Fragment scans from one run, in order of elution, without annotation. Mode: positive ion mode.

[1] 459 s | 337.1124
107.968 79
295.227 100
295.299 83
303.085 79
317.162 92
335.174 83
335.338 79

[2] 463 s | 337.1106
133.973 82
212.142 89
240.146 71
266.168 86
272.045 82
296.065 68
319.283 79
321.211 50
335.186 100

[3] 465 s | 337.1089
142.996 2
164.999 2
167.985 2
171.005 2
197.020 2
203.973 2
217.199 2
230.023 2
321.210 2
337.104 100

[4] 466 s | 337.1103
96.957 82
170.003 82
201.905 79
203.071 68
220.174 82
223.093 71
285.189 79
319.286 71
321.211 100
335.224 61

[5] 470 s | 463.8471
173.155 25
214.158 13
239.152 11
359.269 8
383.314 100
384.322 20
453.849 12
455.327 13
455.836 10
463.841 10

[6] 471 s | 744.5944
117.091 5
131.069 8
133.085 8
173.155 5
243.184 5
265.175 9
347.286 6
727.554 11
728.555 11
744.584 100

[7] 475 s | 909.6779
115.107 27
173.149 26
232.203 26
315.896 26
460.841 29
484.368 31
622.721 29
905.697 100
906.694 70
907.699 35

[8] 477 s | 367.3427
91.052 4
115.054 4
133.098 3
159.124 4
187.149 4
254.213 3
273.270 3
285.249 4
326.204 3
365.135 100

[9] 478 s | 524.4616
133.085 14
177.112 17
265.160 11
283.179 31
284.183 11
313.310 19
507.425 100
508.429 33
509.426 8
521.221 11

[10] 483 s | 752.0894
115.110 65
116.085 42
133.093 37
212.111 46
262.255 37
270.229 42
291.207 51
316.787 39
365.132 100
743.565 81

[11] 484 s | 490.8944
115.111 35
117.092 31
173.154 65
269.720 37
481.869 90
482.371 74
482.876 28
484.349 100
484.850 81
485.346 26

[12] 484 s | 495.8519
173.154 46
243.172 34
272.198 28
484.348 71
484.849 68
485.352 27
487.321 23
492.864 83
493.365 100
493.868 48

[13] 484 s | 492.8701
173.153 54
214.154 26
231.195 24
243.177 30
269.721 25
481.872 69
482.373 56
484.348 100
484.848 61
490.384 58

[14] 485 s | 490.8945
115.112 29
117.093 25
173.153 56
175.133 17
243.176 18
481.873 89
482.369 60
482.873 34
484.350 100
484.847 39

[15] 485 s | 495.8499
115.112 42
186.118 21
214.154 53
272.196 41
484.346 100
484.848 34
485.352 29
492.862 74
493.361 71
493.868 24

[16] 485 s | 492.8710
115.111 43
173.153 100
214.156 51
231.196 37
243.176 35
481.870 50
482.372 48
484.350 75
484.851 74
490.387 36

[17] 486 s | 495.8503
173.156 34
214.154 39
231.195 33
243.178 32
484.348 100
484.852 37
485.358 48
492.861 58
493.359 82
493.865 29

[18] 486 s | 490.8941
115.111 39
173.153 62
214.154 38
231.196 24
269.719 23
481.869 78
482.375 70
482.876 25
484.348 100
484.848 39

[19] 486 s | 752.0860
115.113 28
173.153 30
232.212 16
397.295 20
404.156 18
459.301 15
713.642 15
743.055 25
748.540 20
752.078 100

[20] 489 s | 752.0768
115.110 10
117.091 14
173.156 10
291.224 10
365.137 13
511.355 12
684.433 12
743.058 22
749.411 30
752.073 100

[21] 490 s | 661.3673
203.074 51
239.094 100
299.740 43
433.777 49
541.406 92
542.413 64
557.411 59
581.460 75
582.481 45
659.465 74

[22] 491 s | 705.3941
103.075 17
133.020 16
177.114 15
239.084 14
265.135 14
365.133 100
366.138 22
585.431 44
604.455 27
703.423 17

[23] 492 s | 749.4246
173.154 47
227.126 16
231.193 22
269.715 27
279.224 18
298.741 27
330.250 19
629.458 100
630.457 28
648.475 17

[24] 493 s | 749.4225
115.112 25
117.093 25
173.153 31
214.155 28
231.197 22
269.719 42
629.462 100
630.460 73
648.481 23
649.467 27

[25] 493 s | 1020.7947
115.114 11
159.137 5
173.154 9
339.091 6
388.860 5
405.327 5
438.211 6
593.329 5
795.459 6
1020.780 100

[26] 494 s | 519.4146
115.111 25
117.091 20
173.153 26
269.720 14
510.893 100
511.394 57
511.900 18
513.371 42
513.872 27
519.408 87

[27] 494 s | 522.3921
115.113 29
173.155 67
510.890 84
511.395 70
511.895 28
513.370 93
513.872 29
519.407 34
519.907 47
522.386 100

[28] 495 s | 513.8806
115.111 17
117.092 18
173.152 100
175.135 18
185.136 19
214.152 20
231.195 22
233.177 18
510.886 28
511.395 39

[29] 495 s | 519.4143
115.113 22
117.091 10
173.154 24
231.196 15
510.893 100
511.395 39
511.893 18
513.369 33
513.869 24
519.407 64

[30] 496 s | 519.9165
115.112 26
117.090 17
173.153 47
231.195 19
243.177 17
510.893 100
511.393 55
511.896 20
513.371 45
513.872 27

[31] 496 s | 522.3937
115.112 40
173.153 100
510.892 82
511.393 97
511.898 36
513.370 85
513.872 58
519.406 71
519.906 82
520.408 32

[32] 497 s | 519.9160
115.112 28
173.153 37
214.156 15
231.196 19
269.720 16
510.892 100
511.393 90
511.896 31
513.368 41
513.870 24

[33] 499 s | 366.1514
151.096 81
218.920 100
243.095 85
347.226 74
347.289 74
350.874 93

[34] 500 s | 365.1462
116.975 96
131.085 100
164.078 96
197.970 96
243.098 78
264.100 91
283.965 87

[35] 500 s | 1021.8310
173.154 100
174.160 60
175.140 49
289.239 100
291.211 63
307.250 51
1003.781 58
1018.778 72
1019.740 51
1019.792 51

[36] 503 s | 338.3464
107.965 19
128.108 20
142.122 18
153.163 27
184.886 18
212.202 20
254.247 26
268.261 20
321.315 42
338.343 100

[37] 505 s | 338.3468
99.081 45
109.099 42
111.116 92
112.082 37
142.121 42
177.159 37
226.214 81
268.264 100
282.272 39
321.315 47

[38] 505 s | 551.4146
115.110 44
231.196 44
272.190 46
539.911 62
540.413 100
540.919 47
542.390 81
548.427 94
548.931 95
549.427 59

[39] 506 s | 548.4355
115.113 21
117.092 18
173.155 23
231.194 15
539.912 100
540.415 55
540.922 32
542.388 33
542.891 21
543.389 13

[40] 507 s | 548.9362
115.111 21
173.155 29
269.718 20
298.739 20
539.913 100
540.414 75
540.913 41
542.388 42
542.891 28
548.930 88

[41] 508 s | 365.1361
158.964 3
170.964 3
183.139 3
243.097 3
323.249 4
351.209 3
355.942 3
365.136 100

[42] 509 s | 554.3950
115.112 11
173.154 11
243.176 13
542.391 10
542.895 28
543.396 11
550.904 48
551.407 100
551.909 46
552.409 19

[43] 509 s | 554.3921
173.153 11
214.156 13
542.388 16
542.893 23
543.395 20
550.904 64
551.405 100
551.906 73
552.408 16
554.386 38

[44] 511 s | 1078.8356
115.112 24
117.091 47
173.157 100
231.196 44
233.173 27
290.244 30
291.213 29
347.273 34
351.049 25
1061.791 27

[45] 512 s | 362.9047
163.076 100
164.078 16
165.088 20
221.120 16
277.921 15
300.009 17
340.198 17
343.156 17
344.165 15
347.275 16

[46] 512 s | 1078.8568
173.158 93
231.199 74
364.166 74
598.853 74
627.115 81
658.644 78
950.191 70
1009.574 70
1076.799 100

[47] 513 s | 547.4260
117.091 33
173.153 69
174.157 28
269.719 34
301.211 28
539.913 100
540.415 89
540.916 46
542.390 63
547.420 40

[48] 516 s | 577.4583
115.111 23
173.155 26
347.280 29
560.413 27
568.934 100
569.439 81
569.935 36
570.438 21
571.406 63
571.915 37

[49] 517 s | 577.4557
117.090 31
173.154 38
175.131 14
233.177 17
298.740 15
568.933 100
569.436 41
569.938 21
570.444 15
571.410 22

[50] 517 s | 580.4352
173.153 29
231.196 37
568.930 57
569.432 48
569.932 31
571.411 27
571.912 37
577.452 94
577.950 100
578.447 47

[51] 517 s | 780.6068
115.114 41
117.094 100
173.154 69
262.210 43
315.906 41
337.106 57
344.731 48
465.369 43
470.766 46
627.369 44

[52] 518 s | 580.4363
173.155 23
231.195 17
568.933 23
569.435 28
569.938 23
571.413 36
571.915 17
577.449 100
577.948 79
578.452 57

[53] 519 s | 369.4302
115.129 6
153.025 7
367.135 13
369.430 100

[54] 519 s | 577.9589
115.111 21
117.092 21
173.154 44
231.195 25
298.737 14
568.936 100
569.437 62
569.935 26
571.411 29
571.914 22

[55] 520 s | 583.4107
173.154 18
231.195 9
571.414 11
571.917 13
572.414 10
579.926 70
580.428 100
580.928 44
581.430 17
583.404 43

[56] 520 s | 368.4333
141.114 20
298.922 19
365.142 23
366.137 100
366.214 21
366.412 21

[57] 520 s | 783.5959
117.089 14
173.153 19
231.196 11
365.138 11
371.243 10
772.596 17
780.592 76
781.094 100
781.595 62
782.087 19

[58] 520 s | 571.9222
115.112 47
173.154 100
214.155 33
231.196 45
243.177 29
269.719 34
301.220 34
568.933 85
569.435 62
569.938 43

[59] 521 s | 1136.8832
117.091 100
160.142 60
173.152 53
299.857 44
348.280 49
349.290 42
466.758 49
519.856 42
542.296 51
686.464 42

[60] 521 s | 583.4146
115.112 7
173.152 7
243.176 9
571.411 11
571.913 22
572.417 15
579.927 62
580.428 100
580.929 62
581.429 21

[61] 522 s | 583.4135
173.155 12
214.156 18
272.197 12
571.410 11
571.914 32
579.927 81
580.426 100
580.928 84
581.428 28
583.405 34

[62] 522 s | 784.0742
115.074 18
115.111 45
117.092 19
173.152 14
175.134 14
780.594 100
781.099 79
781.591 87
782.108 43
784.079 77

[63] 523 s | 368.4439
147.121 16
165.150 16
175.836 15
209.041 18
214.967 16
216.919 15
243.935 16
324.325 10
366.139 100

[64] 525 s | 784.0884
117.091 10
173.153 31
231.201 8
233.178 11
365.140 14
366.139 10
780.598 54
781.098 100
781.596 67
782.097 20

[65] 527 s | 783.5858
115.111 18
117.094 8
175.134 9
231.193 9
365.133 13
772.076 7
780.595 88
781.097 100
781.595 61
783.574 71

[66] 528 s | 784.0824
115.112 27
173.154 22
175.128 17
233.176 16
365.137 21
780.589 69
781.094 100
781.594 89
782.091 41
784.075 56

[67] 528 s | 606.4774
115.111 11
173.155 8
231.190 11
289.239 6
597.954 43
598.459 17
598.956 15
600.431 7
600.927 7
606.469 100

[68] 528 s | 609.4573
173.152 37
175.131 16
233.172 15
272.198 24
597.947 47
598.454 20
599.453 15
606.466 71
606.973 100
607.476 36

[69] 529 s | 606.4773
115.112 20
117.091 14
173.154 46
231.196 15
233.172 17
524.457 15
597.956 100
598.455 65
598.959 15
600.434 24

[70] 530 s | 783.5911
115.115 12
173.154 21
174.157 7
175.132 11
233.173 9
298.746 7
365.137 9
780.593 90
781.096 100
781.597 35

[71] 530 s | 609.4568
115.112 10
173.154 19
233.173 11
597.955 34
598.459 35
600.433 13
606.467 94
606.971 79
607.470 49
609.449 100

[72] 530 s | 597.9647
115.112 44
173.153 100
231.194 81
233.175 41
269.722 74
270.224 60
272.193 36
289.232 36
298.737 52
299.740 38

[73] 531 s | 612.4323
173.154 6
301.217 7
423.363 8
600.438 6
600.933 9
608.947 100
609.448 85
609.947 52
610.451 30
612.425 30

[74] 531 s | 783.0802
115.112 14
117.091 7
173.151 14
231.195 8
233.178 10
289.230 6
365.134 10
780.595 100
781.095 88
783.072 39

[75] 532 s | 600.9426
115.111 58
173.154 59
231.199 28
241.203 22
269.719 39
301.218 28
597.954 59
598.455 100
598.958 32
600.939 43

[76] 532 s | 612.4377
173.153 7
214.153 7
243.177 8
600.438 12
600.934 9
601.434 7
608.947 79
609.449 100
609.949 59
610.449 16

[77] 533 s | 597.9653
115.112 60
117.090 30
173.154 100
231.197 53
233.175 29
241.201 22
269.719 53
270.220 20
272.197 26
298.742 29

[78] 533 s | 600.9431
115.112 66
117.089 39
173.153 84
214.155 46
231.195 84
269.721 58
289.240 44
597.954 100
598.456 95
598.958 44

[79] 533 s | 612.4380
173.155 12
174.159 5
231.196 6
600.430 6
600.940 13
601.435 8
608.946 64
609.447 100
609.950 48
610.449 11

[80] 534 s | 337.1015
226.949 7
269.872 7
308.906 7
321.318 7
335.187 5
337.105 100

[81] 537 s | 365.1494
107.965 77
133.086 77
142.122 100
192.944 85
201.166 85

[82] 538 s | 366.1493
225.111 100
243.099 84

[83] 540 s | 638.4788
115.114 37
173.157 28
214.153 25
298.737 13
626.974 30
627.486 17
635.487 100
635.991 84
636.490 43
638.471 62

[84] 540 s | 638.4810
115.113 15
117.090 21
337.102 14
626.974 24
627.478 15
627.974 17
628.478 19
635.488 100
635.988 94
636.493 63

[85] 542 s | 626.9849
115.112 21
173.155 74
231.196 17
233.172 17
269.718 31
272.200 25
298.741 23
301.218 19
625.470 24
626.978 100

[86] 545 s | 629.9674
117.093 21
173.154 65
231.196 37
233.173 19
243.174 19
269.721 32
289.237 19
626.976 58
627.481 100
627.976 33

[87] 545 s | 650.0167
173.153 28
337.108 28
338.115 15
365.134 15
600.274 15
638.940 29
641.979 15
646.450 21
647.428 23
648.428 100

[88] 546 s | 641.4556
115.112 7
173.153 7
243.178 4
629.452 5
630.457 5
637.967 87
638.469 100
638.969 55
639.470 11
641.447 30

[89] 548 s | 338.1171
98.980 100
107.966 88
141.114 88
184.886 96
186.873 79
291.893 83
304.290 79

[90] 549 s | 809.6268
115.109 19
117.091 18
173.155 21
175.127 12
233.169 10
270.222 11
284.267 9
806.058 9
807.211 10
809.619 100

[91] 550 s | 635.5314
115.113 53
117.090 40
173.153 100
231.196 33
283.271 29
298.741 28
626.977 87
627.475 70
627.977 43
629.955 36

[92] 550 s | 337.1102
132.988 4
207.973 5
317.300 4
335.177 6
337.106 100

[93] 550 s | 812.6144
117.093 18
157.127 13
173.154 25
809.121 13
809.611 68
809.713 13
809.930 12
810.020 11
810.117 100
810.615 52

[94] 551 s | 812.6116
116.114 14
173.156 25
233.178 22
251.183 17
291.216 16
365.134 15
809.613 100
810.118 84
810.617 89
811.106 20

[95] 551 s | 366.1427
107.969 10
208.188 10
243.090 11
318.874 10
324.326 10
347.311 10
366.140 100

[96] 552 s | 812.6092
99.079 8
115.112 15
117.090 8
173.154 11
231.192 9
233.175 15
301.722 7
809.614 75
810.116 100
810.623 58

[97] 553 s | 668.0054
115.114 21
117.091 22
173.150 15
655.998 16
656.502 23
658.495 15
664.512 88
665.011 100
665.515 93
666.018 39

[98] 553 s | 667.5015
173.155 17
272.198 7
655.998 9
656.500 11
656.994 8
658.479 13
658.977 7
664.508 100
665.011 95
665.515 52

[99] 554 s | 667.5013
117.091 9
173.156 9
231.194 7
233.176 6
655.994 18
656.499 12
658.472 8
664.509 90
665.013 100
665.513 46

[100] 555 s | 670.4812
115.113 7
173.153 12
214.152 8
231.194 5
658.472 7
658.966 6
666.988 88
667.489 100
667.990 53
668.486 14

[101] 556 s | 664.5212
115.112 61
117.091 36
173.152 100
231.196 31
233.175 39
269.719 27
655.997 93
656.498 88
657.004 28
659.472 24

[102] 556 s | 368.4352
284.823 18
366.137 100
366.366 15

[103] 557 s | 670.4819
115.113 4
173.154 8
214.155 3
429.283 3
658.475 5
658.973 5
666.987 71
667.489 100
667.990 50
668.492 16

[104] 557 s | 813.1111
115.112 13
159.138 9
173.153 27
175.132 11
231.197 9
233.175 9
809.612 77
810.117 100
810.619 64
811.113 37

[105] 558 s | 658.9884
115.111 32
173.153 100
231.197 42
233.175 24
269.718 22
298.742 23
301.214 23
655.995 74
656.496 84
656.998 41

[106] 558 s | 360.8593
105.032 27
107.967 17
163.077 100
164.077 22
169.866 9
191.924 7
226.952 7
300.164 7
301.077 9
321.118 8

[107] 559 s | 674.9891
157.126 23
337.106 100
365.137 82
650.647 21
666.466 29
670.988 30
671.468 33
671.520 24
672.485 31
673.478 22

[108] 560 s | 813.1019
173.151 18
175.137 13
231.197 14
369.256 11
804.084 11
809.614 97
810.115 100
810.617 68
811.120 63
813.093 66

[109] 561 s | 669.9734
115.112 4
173.154 7
658.471 6
658.984 5
659.474 5
666.026 5
666.987 90
667.488 100
667.990 44
669.967 43

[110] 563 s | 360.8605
105.034 29
106.036 8
107.967 8
163.076 100
164.082 15
165.077 15
192.945 27
327.833 8
343.153 16
345.160 12

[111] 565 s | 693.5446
117.091 100
173.155 95
174.158 67
175.130 81
243.178 49
323.292 65
327.758 68
365.140 86
527.709 60
528.780 56

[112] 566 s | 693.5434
115.115 40
117.089 46
173.153 100
174.158 56
231.191 44
365.137 44
685.024 45
686.019 61
687.488 41
691.895 44

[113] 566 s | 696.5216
115.113 10
173.156 13
175.132 10
269.720 10
685.025 9
693.530 72
693.670 9
694.035 100
694.538 72
696.515 59

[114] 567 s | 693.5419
115.112 53
117.091 45
173.154 100
231.194 21
233.170 34
429.290 21
685.017 73
685.522 47
686.024 21
686.523 28

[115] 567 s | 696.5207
115.113 12
117.090 10
118.097 4
173.155 16
233.174 6
685.015 11
685.518 5
693.530 88
694.033 100
694.532 47

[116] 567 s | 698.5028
173.153 33
185.132 14
214.157 44
231.194 24
243.175 44
272.200 21
301.216 19
687.982 17
696.010 100
696.509 89

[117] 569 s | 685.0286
115.113 36
117.092 19
173.155 100
231.195 56
233.176 52
269.718 29
289.240 19
298.742 28
299.236 24
327.758 23

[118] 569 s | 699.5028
115.110 6
173.155 9
185.135 3
231.196 4
243.178 5
687.507 4
696.010 63
696.512 100
697.013 50
697.516 18

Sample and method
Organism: Homo sapiens
MS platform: maXis
Material: skin swab
Dataset: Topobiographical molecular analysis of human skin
